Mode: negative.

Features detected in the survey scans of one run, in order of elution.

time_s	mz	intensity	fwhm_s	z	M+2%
462	655.301	5.1e0	5	-	-
463	178.851	1.3e1	7	-	-
463	102.945	1.2e1	8	-	-
463	340.858	6.1e0	10	-	-
463	104.928	3.0e0	10	-	-
464	146.943	1.0e1	7	-	-
464	322.743	7.1e0	14	-	-
464	390.805	6.1e0	7	-	-
465	176.852	1.4e1	7	-	-
467	140.902	2.0e1	23	-	-
467	148.907	1.4e1	17	-	-
467	137.007	1.0e1	7	-	-
468	240.872	9.6e0	16	-	-
468	496.741	7.1e0	6	-	-
469	304.792	1.4e1	6	-	-
470	144.897	2.2e1	13	-	-
470	200.895	1.8e1	33	-	-
470	178.845	1.7e1	9	-	-
473	134.891	5.1e0	9	-	-
475	220.828	7.1e0	16	-	-
476	174.870	1.0e1	15	-	-
476	117.929	1.0e1	10	-	-
476	262.819	8.1e0	7	-	-
480	259.819	8.1e0	6	-	-
480	482.730	5.1e0	11	-	-
481	101.968	1.0e1	6	-	-
482	102.951	1.0e1	6	-	-
483	145.902	1.0e1	19	-	-
483	609.152	9.1e0	9	-	-
486	142.898	1.6e1	19	-	-
486	114.936	8.1e0	14	-	-
486	103.918	4.1e0	8	-	-
487	164.897	2.5e1	8	-	-
487	100.935	1.5e1	14	-	-
487	475.119	9.1e0	6	-	-
489	117.931	1.0e1	10	-	-
489	112.988	6.1e0	13	-	-
490	144.898	2.4e1	14	-	-
492	457.136	1.4e1	7	-	-
492	201.889	6.1e0	6	-	-
494	115.924	2.1e1	6	-	-
494	455.128	8.1e0	8	-	-
495	140.898	1.2e1	12	-	-
496	220.828	8.4e0	10	-	-
496	305.784	7.1e0	8	-	-
497	114.935	7.1e0	14	-	-
497	418.788	5.1e0	6	-	-
497	298.792	5.0e0	7	-	-
497	241.872	4.1e0	5	-	-
499	246.937	8.1e0	12	-	-
499	242.859	8.1e0	12	-	-
499	246.863	7.1e0	5	-	-
500	102.947	1.6e1	14	-	-
500	218.831	6.1e0	5	-	-
501	457.147	9.1e0	9	-	-
501	174.897	3.0e0	20	-	-
502	100.936	1.4e1	6	-	-
502	103.924	7.3e0	7	-	-
502	192.888	4.1e0	5	-	-
502	243.816	4.1e0	7	-	-
503	200.897	1.5e1	19	-	-
503	802.540	4.1e0	12	-	-
504	174.867	1.7e1	16	-	-
505	148.897	1.3e1	6	-	-
505	246.857	1.0e1	9	-	-
505	247.939	6.3e0	5	-	-
506	399.199	8.1e0	8	-	-
507	246.940	9.1e0	9	-	-
508	190.889	1.1e1	12	-	-
510	154.950	7.2e0	7	-	-
510	264.818	7.1e0	7	-	-
510	321.759	6.1e0	8	-	-
512	143.899	1.9e1	38	-	-
512	140.902	1.8e1	15	-	-
512	178.849	1.7e1	14	-	-
512	146.939	1.0e1	15	-	-
512	134.895	8.2e0	8	-	-
512	310.784	8.2e0	11	-	-
513	144.892	2.3e1	8	-	-
513	296.789	3.5e0	16	-	-
515	176.849	1.3e1	8	-	-
515	184.893	8.1e0	10	-	-
515	187.890	7.5e0	10	-	-
517	401.224	1.5e1	8	-	-
517	220.830	8.1e0	12	-	-
518	112.987	9.1e0	7	-	-
518	217.826	4.4e0	8	-	-
520	305.784	1.4e1	4	-	-
520	136.899	6.1e0	14	-	-
520	103.919	5.1e0	6	-	-
522	140.900	1.4e1	11	-	-
523	200.894	1.9e1	12	-	-
523	340.860	6.1e0	10	-	-
524	248.938	9.1e0	8	-	-
524	101.937	6.6e0	6	-	-
525	304.790	8.3e0	11	-	-
528	144.894	2.3e1	10	-	-
528	609.149	6.1e0	12	-	-
528	103.920	4.6e0	13	-	-
529	250.945	1.5e1	8	-	-
529	136.894	8.1e0	9	-	-
529	308.777	7.1e0	6	-	-
529	186.937	5.1e0	7	-	-
531	118.929	7.1e0	15	-	-
531	104.931	7.1e0	3	-	-
532	304.784	1.0e1	11	-	-
532	247.821	6.1e0	12	-	-
532	307.782	6.1e0	6	-	-
533	118.923	1.3e1	7	-	-
533	102.954	1.2e1	10	-	-
533	609.140	7.1e0	11	-	-
534	144.899	2.2e1	11	-	-
534	244.858	1.0e1	6	-	-
535	447.126	3.0e0	7	-	-
536	174.863	1.5e1	29	-	-
537	101.969	7.1e0	9	-	-
537	258.819	7.1e0	10	-	-
538	178.845	1.3e1	8	-	-
538	145.900	1.2e1	13	-	-
538	146.939	1.0e1	6	-	-
539	176.855	1.2e1	9	-	-
539	630.997	7.1e0	8	-	-
539	680.021	5.1e0	9	-	-
540	134.894	8.1e0	11	-	-
541	163.889	6.1e0	11	-	-
541	114.938	5.9e0	15	-	-
542	178.888	6.7e0	5	-	-
542	628.989	5.1e0	11	-	-
543	187.896	5.1e0	8	-	-
544	142.887	1.7e1	5	-	-
544	178.851	1.6e1	6	-	-
544	114.935	4.1e0	8	-	-
545	533.044	5.3e0	11	-	-
546	248.941	1.3e1	7	-	-
546	220.835	9.1e0	5	-	-
547	639.019	8.1e0	10	-	-
547	190.888	8.1e0	5	-	-
548	784.941	1.2e1	8	-	-
548	401.824	8.3e0	8	-	-
548	368.974	8.1e0	12	-	-
548	112.985	7.4e0	8	-	-
549	246.933	1.0e1	9	-	-
549	429.796	6.1e0	13	-	-
549	103.919	5.6e0	8	-	-
549	154.946	4.1e0	7	-	-
550	158.892	2.5e1	12	-	-
550	293.175	2.2e1	10	-	-
550	637.025	1.8e1	8	-	-
550	161.892	1.6e1	6	-	-
550	243.861	6.1e0	10	-	-
551	178.843	1.4e1	5	-	-
551	101.972	6.1e0	7	-	-
553	100.934	2.1e1	37	-	-
553	187.887	8.1e0	9	-	-
553	118.929	7.1e0	12	-	-
553	250.949	7.1e0	10	-	-
554	146.902	2.3e1	8	-	-
554	144.897	1.7e1	13	-	-
554	140.901	1.5e1	32	-	-
554	262.824	1.2e1	4	-	-
555	395.102	1.0e1	6	-	-
555	136.891	8.1e0	8	-	-
555	190.927	4.1e0	11	-	-
556	101.935	7.1e0	8	-	-
556	114.934	6.1e0	7	-	-
557	148.901	1.8e1	10	-	-
557	127.931	3.0e0	10	-	-
558	102.948	1.8e1	9	-	-
559	161.896	2.4e1	20	-	-
559	302.786	8.1e0	8	-	-
560	260.817	8.8e0	11	-	-
560	248.941	7.5e0	10	-	-
561	178.848	1.3e1	16	-	-
562	112.987	1.1e1	17	-	-
563	163.895	1.0e1	5	-	-
563	190.887	7.1e0	14	-	-
564	199.853	8.1e0	8	-	-
564	167.881	6.1e0	11	-	-
564	218.823	6.1e0	10	-	-
565	401.801	9.1e0	13	-	-
565	103.923	6.1e0	16	-	-
567	204.892	3.0e0	8	-	-
568	219.826	4.1e0	8	-	-
569	200.895	2.2e1	39	-	-
570	102.944	1.5e1	7	-	-
571	142.894	1.6e1	6	-	-
571	117.933	1.4e1	9	-	-
571	246.862	8.1e0	13	-	-
571	103.919	4.1e0	8	-	-
573	143.901	2.0e1	14	-	-
573	174.867	1.8e1	26	-	-
573	250.949	9.1e0	5	-	-
573	198.898	5.1e0	9	-	-
575	307.791	8.1e0	7	-	-
575	320.753	6.1e0	11	-	-
576	114.933	6.6e0	3	-	-
578	103.923	1.0e1	6	-	-
579	190.890	7.1e0	9	-	-
579	167.973	6.1e0	9	-	-
580	101.968	6.1e0	30	-	-
581	145.897	8.7e0	11	-	-
581	188.889	7.1e0	11	-	-
582	368.983	2.2e1	6	-	-
583	140.899	1.3e1	4	-	-
583	184.891	6.0e0	6	-	-
587	134.895	1.0e1	13	-	-
587	146.938	1.0e1	9	-	-
590	140.902	1.4e1	8	-	-
590	148.900	1.0e1	7	-	-
590	218.829	5.1e0	12	-	-
591	144.897	2.3e1	13	-	-
591	161.897	2.3e1	7	-	-
591	176.849	1.1e1	12	-	-
591	104.931	9.1e0	15	-	-
592	242.869	6.1e0	11	-	-
592	201.897	4.5e0	5	-	-
593	220.829	5.1e0	8	-	-
594	368.989	5.1e0	6	-	-
595	158.891	2.4e1	6	-	-
595	103.918	5.6e0	8	-	-
596	190.893	9.1e0	6	-	-
596	250.944	6.1e0	12	-	-
596	114.938	5.1e0	6	-	-
596	113.930	4.1e0	8	-	-
598	174.863	1.2e1	20	-	-
599	178.848	1.9e1	16	-	-
599	306.783	8.1e0	9	-	-
599	259.823	7.1e0	8	-	-
600	142.890	2.2e1	18	-	-
600	148.903	1.0e1	4	-	-
600	101.940	5.1e0	6	-	-
602	270.867	1.0e1	9	-	-
603	144.890	2.0e1	13	-	-
603	154.945	5.1e0	9	-	-
603	457.803	4.1e0	10	-	-
604	260.823	6.1e0	5	-	-
605	114.935	7.1e0	17	-	-
606	113.926	4.1e0	9	-	-
607	145.900	1.3e1	21	-	-
607	342.842	5.1e0	7	-	-
608	164.897	1.9e1	7	-	-
608	199.852	5.1e0	6	-	-
609	174.866	1.5e1	16	-	-
612	187.890	6.5e0	14	-	-
612	136.893	5.7e0	11	-	-
613	174.861	1.8e1	10	-	-
613	145.897	1.2e1	8	-	-
613	542.734	5.1e0	8	-	-
616	102.932	1.0e1	10	-	-
616	248.940	8.1e0	15	-	-
616	118.927	7.1e0	18	-	-
617	201.899	8.1e0	9	-	-
618	146.896	1.8e1	15	-	-
618	134.895	8.1e0	15	-	-
620	256.828	7.1e0	7	-	-
621	342.858	6.1e0	6	-	-
622	100.934	1.7e1	40	-	-
622	261.834	6.1e0	9	-	-
622	265.151	4.1e0	10	-	-
623	154.944	4.1e0	10	-	-
626	174.863	1.4e1	6	-	-
626	148.907	1.0e1	8	-	-
626	320.741	6.1e0	5	-	-
626	103.922	5.1e0	19	-	-
631	144.897	2.1e1	14	-	-
632	176.858	1.7e1	7	-	-
632	178.847	1.4e1	13	-	-
632	485.278	7.1e0	9	-	-
633	112.987	8.1e0	21	-	-
634	118.928	1.0e1	7	-	-
634	144.926	9.8e0	6	-	-
634	258.823	8.1e0	9	-	-
634	167.881	6.1e0	5	-	-
635	117.929	1.9e1	6	-	-
635	136.891	5.1e0	8	-	-
636	158.894	2.2e1	19	-	-
636	201.894	7.1e0	14	-	-
637	143.900	1.3e1	37	-	-
637	229.181	5.1e0	12	-	-
638	102.939	1.4e1	18	-	-
638	134.895	1.4e1	4	-	-
638	114.934	1.0e1	13	-	-
638	318.752	6.1e0	7	-	-
638	221.843	5.1e0	9	-	-
639	137.010	1.2e1	30	-	-
639	145.903	7.4e0	14	-	-
641	118.932	1.2e1	8	-	-
642	144.891	1.7e1	6	-	-
644	158.892	2.1e1	16	-	-
644	320.757	5.1e0	9	-	-
645	270.869	1.3e1	8	-	-
645	102.934	1.3e1	7	-	-
645	148.902	8.4e0	7	-	-
645	190.889	7.8e0	13	-	-
646	188.892	5.1e0	8	-	-
647	630.628	6.1e0	5	-	-
650	100.934	2.2e1	24	-	-
650	140.901	1.5e1	29	-	-
650	117.927	1.3e1	9	-	-
650	201.892	8.6e0	8	-	-
651	112.987	1.3e1	34	-	-
651	178.843	1.0e1	12	-	-
651	114.938	7.9e0	7	-	-
651	167.971	7.1e0	11	-	-
651	259.813	6.1e0	11	-	-
652	161.897	1.9e1	8	-	-
652	243.193	8.1e0	12	-	-
652	265.146	8.1e0	8	-	-
652	308.781	4.1e0	7	-	-
653	118.926	8.8e0	9	-	-
653	102.952	8.0e0	8	-	-
653	171.876	3.0e0	10	-	-
654	101.967	7.1e0	27	-	-
656	154.947	8.1e0	11	-	-
657	104.930	7.1e0	15	-	-
657	134.900	6.1e0	12	-	-
658	146.939	1.2e1	9	-	-
659	220.829	4.1e0	12	-	-
661	198.896	6.1e0	9	-	-
662	262.830	6.1e0	5	-	-
663	144.890	2.2e1	14	-	-
663	250.943	5.1e0	6	-	-
664	174.868	1.3e1	9	-	-
664	143.897	1.1e1	10	-	-
664	142.894	1.0e1	6	-	-
664	201.900	4.1e0	5	-	-
666	175.874	5.1e0	7	-	-
668	117.927	1.3e1	12	-	-
668	137.008	1.0e1	20	-	-
670	302.796	9.1e0	10	-	-
670	270.862	7.1e0	10	-	-
672	339.208	6.9e0	11	-	-
673	176.858	1.2e1	6	-	-
673	485.288	1.2e1	11	-	-
673	136.899	8.5e0	13	-	-
673	246.849	8.3e0	7	-	-
673	118.925	8.1e0	14	-	-
674	342.873	3.0e0	7	-	-
675	481.701	3.0e0	10	-	-
676	145.897	1.3e1	8	-	-
676	143.901	1.2e1	8	-	-
676	125.931	7.1e0	16	-	-
676	101.937	5.0e0	12	-	-
677	174.864	2.0e1	11	-	-
677	142.899	1.0e1	7	-	-
677	277.153	9.1e0	8	-	-
677	184.890	9.1e0	4	-	-
677	169.880	9.1e0	8	-	-
677	134.893	8.1e0	15	-	-
677	102.968	6.1e0	8	-	-
679	100.933	2.3e1	29	-	-
680	137.012	9.1e0	18	-	-
681	265.155	1.3e1	6	-	-
681	178.845	1.2e1	8	-	-
681	190.888	1.0e1	7	-	-
682	117.930	1.7e1	10	-	-
682	243.863	8.1e0	9	-	-
683	146.899	2.0e1	32	-	-
683	145.902	6.7e0	11	-	-
683	102.964	5.1e0	12	-	-
683	198.897	5.1e0	11	-	-
684	143.900	1.5e1	4	-	-
684	144.923	6.1e0	10	-	-
684	146.934	4.9e0	5	-	-
687	297.156	5.1e0	10	-	-
689	148.899	7.7e0	12	-	-
690	637.131	4.5e0	9	-	-
692	485.281	1.2e1	6	-	-
692	125.928	6.1e0	12	-	-
693	337.209	6.1e0	7	-	-
693	136.891	6.1e0	16	-	-
694	118.926	1.1e1	19	-	-
694	148.902	8.6e0	10	-	-
694	401.809	7.1e0	10	-	-
695	102.935	1.0e1	7	-	-
696	208.824	3.0e0	5	-	-
697	167.878	6.1e0	18	-	-
698	140.900	1.4e1	11	-	-
698	145.898	8.1e0	5	-	-
698	104.931	6.4e0	15	-	-
698	167.973	6.1e0	7	-	-
698	142.942	3.0e0	5	-	-
699	180.848	1.2e1	7	-	-
701	178.840	1.4e1	8	-	-
702	174.864	1.6e1	11	-	-
703	146.899	1.8e1	19	-	-
703	117.928	1.4e1	7	-	-
703	337.206	1.0e1	7	-	-
703	270.868	8.1e0	11	-	-
703	138.893	5.1e0	6	-	-
704	158.895	2.4e1	20	-	-
704	100.934	2.4e1	36	-	-
704	143.903	1.1e1	10	-	-
705	144.887	2.0e1	7	-	-
705	112.988	1.1e1	26	-	-
705	179.858	6.1e0	5	-	-
705	246.934	4.1e0	6	-	-
706	160.891	2.4e1	9	-	-
706	201.887	6.1e0	10	-	-
706	259.818	5.1e0	8	-	-
